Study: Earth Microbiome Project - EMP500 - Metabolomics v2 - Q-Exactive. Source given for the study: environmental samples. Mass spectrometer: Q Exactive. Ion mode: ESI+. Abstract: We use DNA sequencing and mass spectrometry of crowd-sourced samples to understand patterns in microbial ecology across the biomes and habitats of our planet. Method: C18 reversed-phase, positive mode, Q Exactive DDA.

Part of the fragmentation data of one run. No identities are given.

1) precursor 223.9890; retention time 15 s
80.948 -- 0.06; 128.019 -- 0.30; 134.999 -- 0.09; 146.030 -- 0.06; 162.994 -- 0.07; 190.988 -- 0.37; 200.923 -- 0.31; 200.974 -- 0.19; 218.935 -- 0.28; 218.984 -- 1.00

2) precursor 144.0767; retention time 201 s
56.965 -- 0.07; 84.960 -- 1.00; 85.105 -- 0.03; 94.970 -- 0.04; 102.970 -- 0.23; 117.009 -- 0.04; 120.981 -- 0.15; 134.012 -- 0.07; 141.112 -- 0.04; 144.081 -- 0.04

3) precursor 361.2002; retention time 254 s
105.070 -- 0.05; 132.904 -- 0.06; 161.096 -- 0.09; 285.093 -- 0.06; 361.199 -- 1.00

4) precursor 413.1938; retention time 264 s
86.097 -- 0.10; 118.930 -- 0.07; 127.935 -- 0.07; 141.954 -- 0.08; 184.072 -- 0.11; 185.205 -- 0.07; 199.811 -- 0.07; 242.130 -- 0.09; 405.434 -- 0.07; 413.195 -- 1.00

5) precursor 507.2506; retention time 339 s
57.070 -- 0.04; 71.086 -- 0.03; 81.070 -- 0.02; 95.086 -- 0.03; 97.101 -- 0.01; 109.101 -- 0.01; 160.997 -- 0.62; 285.242 -- 0.12; 316.037 -- 0.01; 445.232 -- 1.00

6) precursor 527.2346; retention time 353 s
53.985 -- 0.03; 124.937 -- 0.04; 198.974 -- 1.00; 214.990 -- 0.07; 216.985 -- 0.06; 253.004 -- 0.04; 311.257 -- 0.05; 391.251 -- 0.04; 435.188 -- 0.85; 527.232 -- 0.16

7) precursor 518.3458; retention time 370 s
57.070 -- 0.04; 61.905 -- 0.03; 86.097 -- 0.10; 146.055 -- 0.03; 146.982 -- 0.29; 259.153 -- 0.04; 313.274 -- 0.12; 415.282 -- 1.00; 431.275 -- 0.07; 459.257 -- 0.13

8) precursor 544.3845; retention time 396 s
55.018 -- 0.08; 58.066 -- 0.13; 100.112 -- 0.15; 137.824 -- 0.06; 144.101 -- 0.10; 183.105 -- 0.05; 334.186 -- 0.09; 461.106 -- 0.06; 544.384 -- 1.00

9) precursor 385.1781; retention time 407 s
55.055 -- 0.04; 81.070 -- 0.04; 95.085 -- 0.08; 109.101 -- 0.06; 175.054 -- 0.04; 349.236 -- 0.07; 383.463 -- 0.05; 385.179 -- 1.00

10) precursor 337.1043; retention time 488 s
55.038 -- 0.04; 64.978 -- 1.00; 80.948 -- 0.05; 109.102 -- 0.06; 200.952 -- 0.20; 337.104 -- 0.42

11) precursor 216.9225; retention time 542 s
80.948 -- 1.00; 90.977 -- 0.28; 167.899 -- 0.04

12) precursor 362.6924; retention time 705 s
90.977 -- 1.00; 158.964 -- 0.45; 205.107 -- 0.03; 226.952 -- 0.09; 362.692 -- 0.46
